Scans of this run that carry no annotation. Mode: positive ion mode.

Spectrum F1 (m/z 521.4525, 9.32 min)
# Mass,I
107.0921,7
121.1048,10
137.0983,11
163.1117,6
268.2963,14
270.3182,7
282.2802,7
355.2587,6
519.4363,40
521.4525,100

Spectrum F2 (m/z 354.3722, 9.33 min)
# Mass,I
312.3608,1
354.3741,100

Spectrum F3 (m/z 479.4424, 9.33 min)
# Mass,I
109.1089,4
111.1240,4
119.0894,7
121.1053,4
145.1047,5
225.1133,4
284.3318,3
363.3669,4
411.3997,5
479.4424,100

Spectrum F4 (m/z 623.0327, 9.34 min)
# Mass,I
393.9715,23
413.9767,12
415.9707,11
455.9854,15
475.9918,23
477.9879,31
540.0054,82
541.0067,14
558.0161,32
623.0315,100

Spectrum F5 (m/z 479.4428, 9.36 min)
# Mass,I
107.0926,70
119.0896,100
123.1213,62
135.0873,73
175.1070,64
189.1627,95
195.1428,64
225.1102,63
429.4132,72
477.2597,74

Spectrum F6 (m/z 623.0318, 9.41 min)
# Mass,I
393.9710,23
413.9767,16
415.9713,14
455.9865,17
475.9947,22
477.9892,35
540.0069,93
541.0073,13
558.0173,34
623.0322,100

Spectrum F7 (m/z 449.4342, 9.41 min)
# Mass,I
95.0902,70
107.0915,56
133.1019,58
139.1163,53
147.1156,87
149.1361,79
165.1295,50
200.2420,100
207.1765,46
432.4561,55

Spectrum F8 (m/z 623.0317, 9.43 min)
# Mass,I
331.9539,15
393.9709,18
413.9726,15
415.9737,14
455.9843,27
475.9919,27
477.9886,38
540.0076,89
558.0167,39
623.0327,100

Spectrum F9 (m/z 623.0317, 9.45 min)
# Mass,I
331.9545,12
393.9708,27
413.9747,15
415.9716,14
455.9867,18
475.9928,21
477.9884,32
540.0041,100
558.0169,32
623.0342,90

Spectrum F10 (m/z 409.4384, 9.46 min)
# Mass,I
95.0907,6
97.1087,10
121.0675,11
338.3755,10
352.3926,94
353.3979,26
368.3876,48
369.3903,11
380.3904,32
394.4402,100

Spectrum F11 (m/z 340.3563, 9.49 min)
# Mass,I
95.0906,3
97.1064,1
98.0983,2
111.1226,1
154.1627,2
182.1945,1
308.3321,1
322.3458,11
323.3533,4
340.3564,100

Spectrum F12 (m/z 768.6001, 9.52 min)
# Mass,I
236.1517,80
474.3756,90
475.3901,22
496.3595,34
512.3555,61
680.5158,22
734.5904,92
735.5966,35
750.5876,100
751.5875,46

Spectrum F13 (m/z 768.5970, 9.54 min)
# Mass,I
236.1499,82
474.3775,100
475.3798,30
494.3409,20
512.3572,47
680.5164,25
734.5947,51
735.5980,34
750.5922,62
751.5953,40

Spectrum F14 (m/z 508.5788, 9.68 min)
# Mass,I
163.1519,3
226.2182,2
254.2506,3
256.2596,4
256.2992,2
281.2963,2
282.2798,5
337.3078,16
491.4811,5
508.5776,100

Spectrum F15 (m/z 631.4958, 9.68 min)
# Mass,I
362.1887,4
418.2480,21
419.2530,7
474.3116,100
475.3145,28
530.3746,70
531.3761,26
532.3803,5
586.4390,39
587.4392,17

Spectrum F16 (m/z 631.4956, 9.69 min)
# Mass,I
362.1891,5
418.2498,25
419.2540,5
474.3123,100
475.3164,25
476.3204,5
530.3753,45
531.3792,19
586.4385,24
587.4417,13

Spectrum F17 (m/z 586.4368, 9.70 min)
# Mass,I
362.1874,21
418.2498,45
419.2533,12
474.3111,100
475.3153,34
530.3730,28
531.3756,11
586.4413,6

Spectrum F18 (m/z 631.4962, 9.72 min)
# Mass,I
418.2530,20
419.2574,8
474.3113,100
475.3134,38
476.3176,7
530.3177,11
530.3727,68
531.3745,21
586.4409,45
587.4302,21

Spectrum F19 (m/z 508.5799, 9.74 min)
# Mass,I
190.1702,1
208.0941,1
256.2639,1
256.3024,2
257.2708,1
284.2939,2
284.3291,2
300.3246,1
340.3937,1
508.5790,100

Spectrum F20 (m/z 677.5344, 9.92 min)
# Mass,I
95.0877,10
189.1105,10
207.1013,24
227.1268,13
263.1255,16
335.1574,9
547.3984,100
548.3969,21
549.4041,8
677.5359,18

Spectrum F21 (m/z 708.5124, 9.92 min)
# Mass,I
383.1457,10
439.2006,41
440.2029,16
495.2670,100
496.2663,14
551.3292,92
552.3267,39
607.3900,65
608.3959,14
664.4628,16

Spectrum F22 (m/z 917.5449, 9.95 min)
# Mass,I
474.2061,34
475.2065,33
506.2230,25
533.2160,34
534.2233,94
535.2266,30
620.2625,96
621.2617,42
900.5371,26
917.5468,100

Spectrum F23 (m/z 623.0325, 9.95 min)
# Mass,I
331.9557,22
393.9694,35
413.9720,20
415.9674,14
475.9894,21
477.9881,49
540.0062,81
541.0091,20
558.0176,44
623.0334,100

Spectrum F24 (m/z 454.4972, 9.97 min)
# Mass,I
282.3129,6
300.3255,100
301.3280,21
452.5192,13

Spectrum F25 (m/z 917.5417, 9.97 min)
# Mass,I
474.2044,36
506.2266,25
533.2195,37
534.2255,90
535.2260,33
589.2390,22
620.2635,100
621.2632,36
900.5539,20
917.5443,78

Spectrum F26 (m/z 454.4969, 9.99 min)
# Mass,I
282.3130,5
300.3249,100
301.3283,17
452.5146,17

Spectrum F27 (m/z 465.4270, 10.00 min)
# Mass,I
156.1029,2
158.1572,2
211.1918,3
240.1065,2
270.3184,2
297.2337,2
333.1920,2
340.3952,3
356.4053,2
465.4242,100

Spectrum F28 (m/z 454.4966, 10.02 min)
# Mass,I
282.3161,7
300.3249,100
301.3275,22
452.5181,24

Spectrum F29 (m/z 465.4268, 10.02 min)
# Mass,I
150.0886,4
169.0533,4
179.0578,4
270.3175,3
299.2431,3
354.4124,5
356.4020,4
407.4191,3
449.4357,4
465.4280,100

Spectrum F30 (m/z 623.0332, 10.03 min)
# Mass,I
300.3264,18
351.9588,16
393.9715,22
415.9704,22
455.9857,27
475.9911,33
477.9880,22
540.0062,100
558.0142,44
623.0287,73

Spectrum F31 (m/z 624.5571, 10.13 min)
# Mass,I
300.3235,5
393.9687,4
475.9965,5
477.9882,10
540.0068,14
558.0225,7
622.0283,100
623.0352,23

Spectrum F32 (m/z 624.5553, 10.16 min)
# Mass,I
393.9684,5
477.9897,9
540.0040,17
558.0097,4
622.0272,100
623.0317,16

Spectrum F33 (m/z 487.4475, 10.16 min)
# Mass,I
107.0914,6
163.1092,7
183.1216,7
215.1839,6
300.3221,6
396.4158,6
444.4152,8
487.4463,100

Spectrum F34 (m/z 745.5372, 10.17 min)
# Mass,I
247.1319,6
335.2198,14
433.3065,100
434.3082,27
492.3194,10
505.3390,5
657.4454,30
658.4548,12
727.5322,6
745.5405,9

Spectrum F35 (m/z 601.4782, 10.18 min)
# Mass,I
121.1112,3
139.1122,3
148.0788,3
171.1215,3
177.0642,4
251.1293,3
349.2054,5
559.3962,3
601.4800,100

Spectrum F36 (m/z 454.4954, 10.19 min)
# Mass,I
282.3171,7
284.3445,6
300.3246,100
301.3224,21
354.4075,4
356.3820,12
452.5145,80

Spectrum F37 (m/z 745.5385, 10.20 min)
# Mass,I
335.2163,15
433.3060,100
434.3093,31
492.3215,17
493.3234,10
505.3290,10
657.4498,24
658.4450,12
728.5277,6
745.5339,6

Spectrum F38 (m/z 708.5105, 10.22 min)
# Mass,I
439.2015,20
495.2641,97
496.2677,30
551.3269,100
552.3296,35
553.3331,7
607.3907,76
608.3929,30
663.4520,46
664.4576,18

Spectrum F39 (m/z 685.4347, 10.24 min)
# Mass,I
497.2720,1
685.4347,100

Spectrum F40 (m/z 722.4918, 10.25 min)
# Mass,I
439.2014,19
495.2622,98
496.2674,27
551.3289,100
552.3311,34
607.3887,62
608.3951,21
663.4515,30
664.4533,15
685.4344,98

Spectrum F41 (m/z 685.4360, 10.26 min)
# Mass,I
496.2661,1
685.4348,100

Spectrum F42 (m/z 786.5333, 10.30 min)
# Mass,I
124.0911,100
125.0874,12
184.0748,18
495.2653,9
496.2704,4
551.3223,10
552.3287,4
607.3928,7
663.4520,5

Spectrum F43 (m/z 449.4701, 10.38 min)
# Mass,I
95.0943,42
106.0664,35
109.1050,72
112.1223,60
115.1136,36
123.1191,54
428.4327,38
429.4306,63
431.4327,42
447.2868,100

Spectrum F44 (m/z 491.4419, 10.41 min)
# Mass,I
181.0514,5
209.0830,4
231.2123,4
242.2864,5
248.1160,4
334.7987,5
449.3652,4
474.2945,4
488.3720,4
491.4425,100

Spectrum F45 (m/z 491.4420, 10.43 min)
# Mass,I
149.0441,3
186.2256,3
209.1514,3
284.3240,5
309.1277,4
380.8220,5
408.7707,4
413.8119,3
488.3546,4
491.4401,100

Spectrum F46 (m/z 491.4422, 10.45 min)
# Mass,I
133.0271,5
242.2815,4
277.0904,4
285.2283,4
300.3139,4
340.3857,4
424.4412,4
475.4815,4
489.4012,4
491.4420,100

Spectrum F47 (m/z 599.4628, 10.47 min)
# Mass,I
207.1442,3
223.0983,3
231.1309,2
273.0662,3
283.2621,3
300.2999,3
345.2393,3
347.1888,3
596.6156,3
599.4600,100

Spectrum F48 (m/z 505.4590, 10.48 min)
# Mass,I
169.1535,5
219.1794,22
220.1822,10
251.1110,6
256.2979,16
283.3066,5
284.3344,16
335.1871,9
503.3186,10
505.4592,100

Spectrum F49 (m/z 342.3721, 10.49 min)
# Mass,I
184.2112,9
198.2254,5
240.2731,5
254.2840,63
255.2865,16
256.2897,5
272.2961,54
273.2960,9
282.3132,20
340.3930,100

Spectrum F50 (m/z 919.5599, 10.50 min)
# Mass,I
506.2666,24
536.2400,24
563.2635,31
578.2859,74
579.2946,28
591.2580,22
622.2794,46
901.5455,33
902.5574,23
919.5581,100

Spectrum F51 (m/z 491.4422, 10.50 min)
# Mass,I
159.1728,5
197.0782,5
280.8633,5
284.3519,6
489.3032,7
491.4464,100

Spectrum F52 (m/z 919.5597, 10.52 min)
# Mass,I
506.2672,25
563.2621,34
578.2877,63
579.2916,24
591.2574,24
604.2697,30
622.2764,47
901.5462,34
902.5481,24
919.5591,100

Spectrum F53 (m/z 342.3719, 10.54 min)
# Mass,I
198.2234,6
240.2657,7
254.2842,77
255.2902,14
256.2910,5
272.2932,35
273.2909,6
310.3459,14
340.3932,100
342.3755,10

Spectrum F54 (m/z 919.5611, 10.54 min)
# Mass,I
506.2613,24
507.2678,25
518.2271,22
535.2368,25
536.2387,24
563.2689,35
578.2905,58
579.2883,30
622.2792,61
919.5627,100

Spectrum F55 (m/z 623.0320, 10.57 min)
# Mass,I
300.3253,28
393.9699,21
455.9791,16
475.9913,16
477.9936,22
540.0022,100
540.9997,17
558.0138,26
620.7059,30
623.0306,69

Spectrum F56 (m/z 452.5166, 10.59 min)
# Mass,I
200.2005,3
226.9056,2
282.3161,6
284.3288,4
296.2911,3
300.3224,28
328.3655,3
356.3769,2
450.4205,2
452.5176,100

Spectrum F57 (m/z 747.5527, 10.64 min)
# Mass,I
333.1989,8
367.1944,8
433.3062,100
434.3094,30
492.3172,30
505.3318,19
524.3115,7
617.4174,45
618.4259,15
747.5527,23

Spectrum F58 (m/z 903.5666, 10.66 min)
# Mass,I
460.2245,19
492.2524,22
519.2376,29
520.2468,90
521.2495,30
606.2839,76
607.2868,32
635.2899,14
886.5621,21
903.5665,100

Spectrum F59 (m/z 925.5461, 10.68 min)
# Mass,I
527.2035,29
541.2135,21
542.2249,100
543.2273,31
597.2465,25
627.2611,56
628.2659,69
907.5359,46
908.5366,27
925.5479,95

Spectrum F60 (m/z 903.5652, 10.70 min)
# Mass,I
460.2236,17
492.2498,20
519.2368,26
520.2440,81
521.2476,27
548.2769,14
606.2820,74
607.2858,29
886.5594,19
903.5650,100

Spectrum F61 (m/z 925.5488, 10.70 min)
# Mass,I
527.2035,26
542.2292,69
543.2291,29
597.2473,29
627.2556,54
628.2664,66
629.2651,36
907.5397,38
908.5434,31
925.5443,100

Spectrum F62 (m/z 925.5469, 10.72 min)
# Mass,I
527.2025,44
542.2254,72
543.2302,38
551.2399,30
597.2467,35
627.2583,64
628.2618,62
907.5427,42
908.5380,26
925.5437,100

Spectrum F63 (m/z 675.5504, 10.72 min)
# Mass,I
97.0723,5
165.0873,2
189.0471,2
192.1139,2
253.1016,2
265.1862,3
277.1118,3
383.2520,2
383.3655,2
675.5538,100

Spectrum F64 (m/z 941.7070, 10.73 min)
# Mass,I
335.2154,23
461.3596,25
629.4795,22
701.4982,25
765.5287,70
766.5297,33
835.6128,51
836.6024,29
853.6183,100
854.6202,78

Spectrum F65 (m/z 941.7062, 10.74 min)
# Mass,I
335.2189,43
541.3787,29
701.4967,41
765.5305,96
766.5311,37
835.6165,68
836.6139,41
853.6161,100
854.6229,86
941.7164,33

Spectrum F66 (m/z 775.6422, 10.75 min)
# Mass,I
184.0730,8
246.9886,5
270.2749,4
333.2047,4
423.4272,4
473.3377,4
679.5115,4
690.3671,4
773.6134,7
775.6418,100

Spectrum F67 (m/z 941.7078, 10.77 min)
# Mass,I
335.2086,46
461.3569,50
684.4996,32
701.5010,43
765.5267,41
766.5408,31
835.6097,54
836.6063,34
853.6125,100
854.6116,55

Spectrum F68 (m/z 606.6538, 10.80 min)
# Mass,I
267.2597,10
284.3439,7
296.3246,11
323.3311,9
325.3681,7
352.3870,9
588.6321,11
604.6346,7
604.6588,9
606.6581,100

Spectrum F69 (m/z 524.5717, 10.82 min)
# Mass,I
239.2382,19
268.2968,34
269.3031,16
296.3313,65
328.3600,16
336.3653,18
354.3759,19
370.3663,25
522.5802,52
524.5743,100

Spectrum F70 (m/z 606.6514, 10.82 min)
# Mass,I
158.1667,4
267.2665,4
296.3333,11
323.3370,12
352.3940,7
357.4021,5
590.6409,9
604.6173,5
604.6717,6
606.6571,100

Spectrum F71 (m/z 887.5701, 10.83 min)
# Mass,I
165.0923,4
173.1261,4
212.0646,4
257.2309,4
264.9817,4
309.1372,3
594.2565,4
629.3367,4
828.5526,4
887.5692,100

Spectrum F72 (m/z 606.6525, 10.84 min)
# Mass,I
171.1205,5
186.1141,4
282.3226,4
296.3217,13
297.3334,6
323.3373,7
352.3907,11
590.6765,6
604.6427,5
606.6535,100

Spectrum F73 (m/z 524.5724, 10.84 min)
# Mass,I
268.2971,42
296.3343,39
328.3590,19
352.3580,17
354.3723,18
370.3761,14
372.3982,21
522.5602,100
522.5980,69
524.5707,90

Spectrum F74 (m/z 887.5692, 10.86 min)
# Mass,I
291.1153,1
459.2208,2
515.2510,2
533.2500,1
575.2634,4
576.2700,2
827.5464,6
828.5460,4
829.5521,2
887.5700,100

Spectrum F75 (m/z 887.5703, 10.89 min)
# Mass,I
515.2465,2
516.2502,1
533.2484,2
575.2653,6
576.2737,2
593.2693,2
827.5461,2
828.5417,4
869.5589,2
887.5698,100

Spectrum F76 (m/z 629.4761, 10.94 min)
# Mass,I
95.0589,6
137.1287,5
379.2843,100
380.2887,30
381.3003,5
407.3268,6
408.3252,6
517.4259,7
518.4131,8
629.4786,45

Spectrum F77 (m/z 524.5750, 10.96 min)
# Mass,I
268.3048,35
269.2979,12
296.3266,33
300.3235,24
323.3200,16
328.3596,25
336.3646,12
354.3713,20
522.5955,94
524.5736,100

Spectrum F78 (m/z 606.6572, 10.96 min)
# Mass,I
135.1233,6
191.1049,7
257.0666,6
267.2735,9
296.3310,17
311.2925,5
323.3285,10
338.3748,6
352.3903,6
606.6548,100

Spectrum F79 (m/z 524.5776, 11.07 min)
# Mass,I
268.3031,41
269.2968,13
296.3293,22
328.3597,17
336.3643,10
354.3663,13
506.5657,19
522.5618,49
522.5950,70
524.5739,100

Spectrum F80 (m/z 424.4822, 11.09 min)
# Mass,I
98.9690,7
144.1028,7
188.2001,7
272.2983,10
284.3350,10
300.3264,29
338.3684,14
382.3946,9
422.4670,12
424.4880,100

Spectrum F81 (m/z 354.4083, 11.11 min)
# Mass,I
282.3077,2
300.3244,32
301.3304,2
310.3441,1
354.4074,100

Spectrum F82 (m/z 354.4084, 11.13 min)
# Mass,I
282.3182,3
300.3261,14
301.3261,2
354.4083,100

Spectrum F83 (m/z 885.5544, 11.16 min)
# Mass,I
123.1038,3
433.2830,3
533.2523,4
576.2431,4
593.2783,5
614.3538,3
715.5297,3
826.5377,4
827.5127,4
885.5479,100

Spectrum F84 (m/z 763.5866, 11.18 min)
# Mass,I
102.1355,13
177.1271,10
191.0691,12
247.1323,16
335.2182,25
451.3536,100
452.3549,23
523.3721,12
675.4865,25
676.4955,11

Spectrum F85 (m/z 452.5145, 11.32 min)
# Mass,I
118.1054,4
181.0799,3
200.2401,7
212.2500,3
282.3062,6
284.3295,6
300.3268,12
301.3243,4
338.3718,5
452.5167,100

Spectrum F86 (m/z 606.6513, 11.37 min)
# Mass,I
116.0762,7
267.2687,22
296.3253,7
323.3344,21
325.3334,11
340.3974,9
352.3927,19
603.4318,8
604.6409,11
606.6552,100

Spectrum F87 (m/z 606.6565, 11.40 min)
# Mass,I
267.2743,7
282.3065,6
296.3292,13
323.3213,11
324.3265,8
326.3722,9
354.3823,6
389.0169,6
590.6387,6
606.6543,100

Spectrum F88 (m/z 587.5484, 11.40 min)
# Mass,I
95.0833,3
97.1039,3
103.0469,3
187.1522,5
218.1420,3
250.0711,4
340.3972,3
558.0150,4
585.4941,3
587.5461,100

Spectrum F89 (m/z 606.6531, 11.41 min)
# Mass,I
267.2665,11
270.3082,9
282.2801,11
310.3076,7
323.3259,11
352.3810,7
353.3974,6
590.6525,7
604.6418,9
606.6536,100

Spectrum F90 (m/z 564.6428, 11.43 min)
# Mass,I
281.2975,2
282.2784,16
283.2799,3
299.3043,3
309.3276,2
310.3091,13
311.3119,3
327.3340,2
562.6246,1
564.6425,100

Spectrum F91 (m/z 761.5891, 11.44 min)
# Mass,I
101.0733,6
102.1309,8
147.1272,7
211.0935,34
212.1013,10
278.2103,9
505.3454,34
506.3265,6
506.3594,8
761.5953,100

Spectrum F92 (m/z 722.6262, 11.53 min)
# Mass,I
189.0726,4
218.1151,4
221.1617,4
282.1636,4
407.2760,4
493.4836,5
552.3282,4
607.3875,7
685.4462,11
722.6208,100

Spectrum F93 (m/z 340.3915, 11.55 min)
# Mass,I
197.1178,6
296.3322,13
297.3428,6
299.2079,6
338.3769,6
340.3901,100

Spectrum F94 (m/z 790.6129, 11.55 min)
# Mass,I
184.0767,8
185.0822,7
420.2629,21
421.2743,9
722.6260,100
723.6290,49
724.6303,11

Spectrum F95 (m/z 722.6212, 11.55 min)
# Mass,I
123.1153,5
164.0821,4
207.1330,4
236.0960,4
324.1521,4
495.2612,5
685.4401,9
722.6235,100

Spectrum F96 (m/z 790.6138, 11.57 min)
# Mass,I
176.0295,5
184.0760,14
340.2767,5
420.2664,34
421.2801,5
722.6270,100
723.5367,5
723.6290,46
724.6543,12

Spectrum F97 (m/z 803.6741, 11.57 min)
# Mass,I
223.1003,3
417.2229,3
501.3508,4
502.3449,3
529.3929,3
532.4009,3
702.5694,3
785.6158,3
801.6248,12
803.6747,100

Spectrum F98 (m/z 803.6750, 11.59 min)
# Mass,I
97.0748,2
115.9713,2
141.1021,2
319.1252,2
673.4537,2
734.6671,2
801.5745,3
801.6332,4
801.6725,3
803.6761,100

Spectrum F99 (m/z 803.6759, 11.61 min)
# Mass,I
109.1094,1
133.1044,1
181.0888,1
249.1030,1
293.1606,1
403.1923,1
545.3964,1
801.5969,2
802.0677,1
803.6749,100

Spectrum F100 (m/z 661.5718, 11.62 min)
# Mass,I
136.0663,6
170.1145,5
192.1365,6
300.2783,5
300.3282,20
319.1604,7
403.0227,6
596.2192,8
659.5835,8
661.5734,100

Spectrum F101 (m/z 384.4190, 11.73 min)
# Mass,I
156.1723,5
167.9740,6
195.1428,6
254.2833,21
256.2979,5
272.2955,24
382.3961,9
382.4415,100

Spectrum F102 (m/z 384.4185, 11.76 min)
# Mass,I
102.1317,7
240.2764,7
254.2823,62
255.2895,8
256.2989,7
272.1667,6
272.2953,41
273.3061,7
282.3178,8
382.4398,100

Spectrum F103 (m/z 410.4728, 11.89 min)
# Mass,I
143.0949,5
158.1977,13
161.1378,5
197.0813,5
352.3903,7
394.4367,6
408.2581,5
408.3650,5
408.4491,6
410.4685,100

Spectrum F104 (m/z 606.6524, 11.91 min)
# Mass,I
183.9927,4
282.3164,5
296.3303,11
323.3336,6
352.3891,13
356.3760,5
579.3007,4
590.6631,6
604.6362,6
606.6555,100

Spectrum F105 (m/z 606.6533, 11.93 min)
# Mass,I
180.1744,6
267.2744,14
284.3283,6
296.3232,6
324.3308,8
352.3911,6
354.3676,7
603.6227,6
604.6381,11
606.6557,100

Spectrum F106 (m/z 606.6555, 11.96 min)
# Mass,I
282.3096,8
296.3365,7
323.3286,17
324.3451,5
328.3678,4
352.3880,14
603.4304,6
604.4355,5
604.6658,5
606.6508,100

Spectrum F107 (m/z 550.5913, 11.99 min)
# Mass,I
267.2705,11
296.2931,8
296.3293,30
298.3064,11
300.3342,8
356.3842,5
534.5598,5
534.5927,12
548.6021,8
550.5889,100

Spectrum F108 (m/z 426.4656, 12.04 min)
# Mass,I
272.2932,100
273.2972,26
300.3249,34
338.3766,91
339.3783,15
340.3927,13
356.3901,36
357.3904,17
424.4875,60
426.4660,15

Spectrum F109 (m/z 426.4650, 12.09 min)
# Mass,I
272.2942,100
273.3003,15
300.3249,41
338.3775,83
339.3818,17
340.3887,14
356.3877,39
357.3894,11
424.4845,47
426.4637,11

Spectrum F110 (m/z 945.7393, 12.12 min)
# Mass,I
501.3470,17
673.4711,23
685.4645,87
686.4714,43
687.4749,13
797.5994,27
798.5938,20
815.6047,100
816.6063,66
945.7394,56

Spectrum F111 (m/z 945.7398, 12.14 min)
# Mass,I
673.4705,16
685.4645,79
686.4680,37
797.5841,21
797.6146,22
798.5861,27
815.6012,100
816.6033,46
817.6052,21
945.7412,62

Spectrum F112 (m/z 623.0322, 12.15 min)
# Mass,I
331.9514,17
351.9561,14
393.9687,32
413.9719,19
455.9831,23
475.9916,32
477.9865,41
540.0047,94
558.0143,28
623.0318,100

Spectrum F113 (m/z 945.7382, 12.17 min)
# Mass,I
501.3555,19
685.4666,78
686.4616,42
701.4670,17
797.5851,31
798.5947,32
815.6019,100
816.6043,74
817.6108,16
945.7397,58

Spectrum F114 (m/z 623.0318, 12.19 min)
# Mass,I
331.9554,11
393.9689,23
415.9709,22
455.9904,15
475.9906,15
477.9868,31
540.0051,100
541.0049,11
558.0153,35
623.0333,85

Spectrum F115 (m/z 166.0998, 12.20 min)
# Mass,I
107.0659,14
123.0864,5
124.0909,100
125.0919,10
148.0920,11
166.1016,6

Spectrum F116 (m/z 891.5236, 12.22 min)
# Mass,I
184.0748,6
226.9515,10
283.0199,100
284.0242,10
286.9935,6
291.2263,7
301.0311,7
501.3586,6
761.3879,8
891.5143,16

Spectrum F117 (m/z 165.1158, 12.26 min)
# Mass,I
107.0669,38
108.0638,13
122.0747,13
123.0821,10
124.0912,100
125.0752,26
148.0855,12
149.0994,7
163.1000,40
165.1197,7

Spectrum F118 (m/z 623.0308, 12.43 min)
# Mass,I
393.9697,25
413.9737,13
415.9698,12
455.9862,20
475.9946,21
477.9879,39
540.0059,88
541.0070,11
558.0179,28
623.0309,100

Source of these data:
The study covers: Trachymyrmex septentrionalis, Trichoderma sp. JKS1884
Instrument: maXis
Extract: dichloromethane:methanol 2:1
Treatment: untreated (dry)
Time: day 4
Material: fungus garden
Dataset: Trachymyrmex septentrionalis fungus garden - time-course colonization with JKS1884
